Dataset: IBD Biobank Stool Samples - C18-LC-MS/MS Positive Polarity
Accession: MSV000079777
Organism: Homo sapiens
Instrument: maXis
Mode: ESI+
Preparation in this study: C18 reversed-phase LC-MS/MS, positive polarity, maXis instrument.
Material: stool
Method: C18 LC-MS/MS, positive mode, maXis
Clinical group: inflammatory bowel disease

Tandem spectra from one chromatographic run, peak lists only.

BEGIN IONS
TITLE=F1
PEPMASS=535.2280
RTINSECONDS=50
120.0655 26
130.0720 12
143.0977 13
147.0961 30
157.0786 21
177.0841 57
185.0720 12
205.0743 21
226.1291 24
244.1373 100
245.1401 15
313.1517 12
331.1623 33
535.2281 52
END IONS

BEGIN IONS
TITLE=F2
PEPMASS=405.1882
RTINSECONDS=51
120.0546 16
159.0948 100
160.0974 15
169.0797 25
173.1095 16
175.0992 15
187.0888 51
201.0989 23
216.0713 19
219.1117 17
248.0833 16
255.1152 15
266.0923 16
268.1341 14
END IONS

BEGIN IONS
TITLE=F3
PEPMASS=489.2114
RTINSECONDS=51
129.0532 24
143.0653 29
148.0428 17
153.0468 20
157.1170 16
171.0574 58
187.1261 31
188.0822 73
198.0639 100
199.0662 19
215.1194 19
216.0738 73
311.1410 27
329.1483 22
END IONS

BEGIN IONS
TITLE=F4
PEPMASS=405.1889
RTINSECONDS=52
110.0591 46
136.0609 17
141.0863 28
159.0961 100
169.0791 20
173.1064 42
175.1005 20
187.0877 49
201.0695 16
201.1007 21
219.1118 17
266.0970 18
268.1358 20
272.1399 27
END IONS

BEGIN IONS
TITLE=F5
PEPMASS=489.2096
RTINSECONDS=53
129.0484 17
143.0652 28
157.1153 26
161.0724 24
170.0761 14
171.0558 41
185.1070 25
187.1203 22
188.0800 70
198.0634 100
215.1161 14
216.0722 81
283.1426 17
311.1345 32
END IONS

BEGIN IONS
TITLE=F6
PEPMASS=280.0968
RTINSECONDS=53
103.0427 27
120.0656 72
130.0484 22
136.0600 42
145.0477 18
149.0049 20
157.0478 24
172.0552 40
175.0666 65
182.0370 47
200.0472 100
201.0500 29
221.0683 16
246.0468 13
END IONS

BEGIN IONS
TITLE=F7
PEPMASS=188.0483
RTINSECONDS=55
91.0426 15
104.0430 14
115.0414 62
117.0427 22
118.0512 100
119.0538 14
128.0303 13
130.0445 10
142.0480 37
143.0545 94
144.0599 54
146.0415 40
147.0444 10
170.0395 20
END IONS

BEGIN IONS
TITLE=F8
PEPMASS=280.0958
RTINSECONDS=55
91.0419 19
120.0662 56
130.0504 17
131.0332 35
144.0632 17
149.0054 14
157.0477 20
172.0551 39
175.0660 81
182.0385 50
200.0466 100
201.0498 22
221.0648 13
246.0469 15
END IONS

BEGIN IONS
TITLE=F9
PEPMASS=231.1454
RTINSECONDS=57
51.8941 7
93.0336 13
94.0406 7
110.0592 100
111.0621 9
113.0798 7
116.0574 19
122.0868 6
166.0371 17
169.1144 12
172.0553 6
176.0623 6
196.0945 7
215.1183 9
END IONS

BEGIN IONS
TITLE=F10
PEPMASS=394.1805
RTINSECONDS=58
120.0681 46
129.0881 40
130.0359 100
147.0633 71
155.1047 19
166.0728 29
186.0652 17
200.1552 28
210.1368 19
213.0326 18
230.0546 36
235.0916 21
301.0864 19
343.1739 21
END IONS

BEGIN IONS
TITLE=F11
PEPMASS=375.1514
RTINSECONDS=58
102.0442 34
136.0253 61
141.0482 30
141.0875 34
157.0438 54
171.0602 46
181.0453 100
197.1107 40
198.0645 28
199.0533 55
209.0346 47
216.0758 45
243.1099 32
294.1215 40
END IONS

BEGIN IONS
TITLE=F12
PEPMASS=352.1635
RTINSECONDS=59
105.0594 16
110.0590 16
120.0696 84
135.0320 23
136.0587 14
144.0617 19
145.0145 18
146.0829 19
162.0736 30
163.0227 100
173.1098 17
207.0922 68
237.1062 22
249.1051 16
END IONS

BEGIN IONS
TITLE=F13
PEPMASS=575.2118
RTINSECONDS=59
129.0911 9
147.0591 7
185.0726 15
187.0549 22
188.0539 7
203.0863 7
215.1185 100
216.1196 13
247.0912 8
256.0650 13
298.0743 10
302.1382 11
318.0641 9
361.1080 8
END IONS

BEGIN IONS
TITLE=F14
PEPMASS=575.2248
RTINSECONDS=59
159.0595 16
187.0578 19
215.1219 100
216.1273 10
217.0732 12
219.1024 12
244.1082 14
247.0884 12
254.0596 11
256.0717 11
274.0858 19
298.0758 10
315.1099 13
343.0988 10
END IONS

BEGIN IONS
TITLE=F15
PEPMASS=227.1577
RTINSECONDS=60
110.0621 19
112.0791 49
116.0618 100
124.0768 20
145.9143 18
151.1085 37
167.1027 32
167.1243 27
183.1049 20
194.1120 19
195.0974 79
196.0983 26
202.9772 18
209.1126 20
END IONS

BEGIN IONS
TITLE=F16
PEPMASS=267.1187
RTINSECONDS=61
103.0455 9
119.0436 12
120.0725 100
121.0773 19
124.0662 10
125.0187 9
136.0672 24
158.0808 14
163.0231 9
166.0757 18
169.0677 12
176.0938 13
184.9929 9
189.0596 14
END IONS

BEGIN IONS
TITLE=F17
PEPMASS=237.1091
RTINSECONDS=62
103.0467 8
120.0729 100
121.0773 6
131.0402 12
132.0734 7
136.0318 5
147.0378 5
149.0483 7
159.0729 8
161.0067 7
163.0278 15
166.0766 20
167.0741 7
169.0696 10
END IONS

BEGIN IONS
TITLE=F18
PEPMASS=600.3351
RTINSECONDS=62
129.0959 35
175.0634 21
185.1187 41
187.0955 65
188.0995 32
189.0538 37
197.1476 25
256.0775 22
276.0850 38
342.1754 24
396.2389 58
414.2475 58
582.3141 24
600.3331 100
END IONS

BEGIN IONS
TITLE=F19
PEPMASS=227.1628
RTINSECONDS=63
98.0557 23
110.0646 15
112.0803 42
113.9575 19
116.0629 42
125.0664 16
141.0983 13
157.0952 17
167.1109 40
194.1182 16
195.1009 100
209.1306 14
220.0931 17
220.1281 24
END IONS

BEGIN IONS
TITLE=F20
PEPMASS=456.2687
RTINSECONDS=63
112.0801 28
140.0730 22
157.0999 36
157.1206 20
169.0865 20
189.0798 25
233.0714 19
237.1196 27
300.1699 27
326.1665 41
343.1872 50
344.1985 22
439.2407 41
456.2713 100
END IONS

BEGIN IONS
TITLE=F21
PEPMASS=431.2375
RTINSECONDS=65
130.0469 33
141.0580 28
147.0700 63
170.0622 28
171.1055 100
183.1423 52
188.0659 44
197.1235 30
199.1015 63
201.1112 27
211.1373 29
215.1295 27
233.1444 25
312.1784 39
END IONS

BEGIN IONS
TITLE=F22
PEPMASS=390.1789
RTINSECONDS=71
102.0526 61
129.0625 33
132.0975 50
136.0743 28
159.0894 29
162.0689 35
167.0782 100
168.0602 30
195.0698 59
197.1237 80
198.1264 25
213.0830 43
231.0933 64
243.1267 79
END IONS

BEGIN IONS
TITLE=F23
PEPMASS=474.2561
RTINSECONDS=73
110.0710 19
141.1028 22
159.0766 24
173.1301 31
175.1247 24
181.0948 20
183.1109 52
187.1067 100
188.0652 20
201.1248 26
217.1156 54
228.1351 26
229.1179 20
244.1283 22
END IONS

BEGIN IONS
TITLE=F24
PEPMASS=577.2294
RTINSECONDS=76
132.0960 27
145.0554 20
159.0721 100
161.0748 19
169.0834 18
187.0657 32
215.1046 27
215.1258 21
226.0816 19
247.1295 51
260.0797 91
274.0971 25
331.1167 22
446.1375 37
END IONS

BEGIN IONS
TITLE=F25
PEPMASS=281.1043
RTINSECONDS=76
103.0518 15
110.0697 10
120.0769 100
129.0965 10
130.0591 9
146.0506 10
149.0200 29
156.0705 8
166.0802 17
169.0007 10
184.0035 8
188.0611 11
200.0615 12
235.1070 14
END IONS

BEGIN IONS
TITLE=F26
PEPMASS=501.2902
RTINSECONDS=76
133.0583 51
143.0810 29
183.1057 15
185.1219 36
187.0641 26
199.1735 100
200.1778 17
204.0927 41
227.1687 88
256.1625 20
275.1230 22
298.2037 45
369.2254 21
370.2381 17
END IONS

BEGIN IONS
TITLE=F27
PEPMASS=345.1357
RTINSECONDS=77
91.0521 23
107.0477 15
119.0466 17
120.0760 15
123.0416 16
136.0719 100
137.0672 21
155.0812 19
167.0348 18
169.0860 16
183.0680 18
196.0549 16
229.1495 35
239.1423 21
END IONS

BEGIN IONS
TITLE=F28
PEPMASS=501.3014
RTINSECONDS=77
133.0588 70
143.0806 16
157.0928 11
170.0716 11
171.1792 10
185.1267 24
187.0719 23
199.1786 98
204.0944 26
227.1744 100
256.1647 12
275.1357 12
298.2118 28
299.2200 12
END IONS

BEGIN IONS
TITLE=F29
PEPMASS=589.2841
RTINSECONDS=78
155.0834 28
173.1292 37
174.1397 21
185.0912 19
197.1236 20
201.1245 30
202.1239 28
217.1147 22
274.0976 23
302.1324 100
371.1553 22
389.1712 43
390.1685 25
589.2919 22
END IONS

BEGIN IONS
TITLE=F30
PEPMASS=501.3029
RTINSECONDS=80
115.0853 12
133.0598 70
143.0810 19
157.1350 18
185.1277 28
187.0702 32
199.1796 95
200.1839 13
204.0975 50
227.1746 100
228.1769 17
256.1674 13
275.1342 18
298.2112 46
END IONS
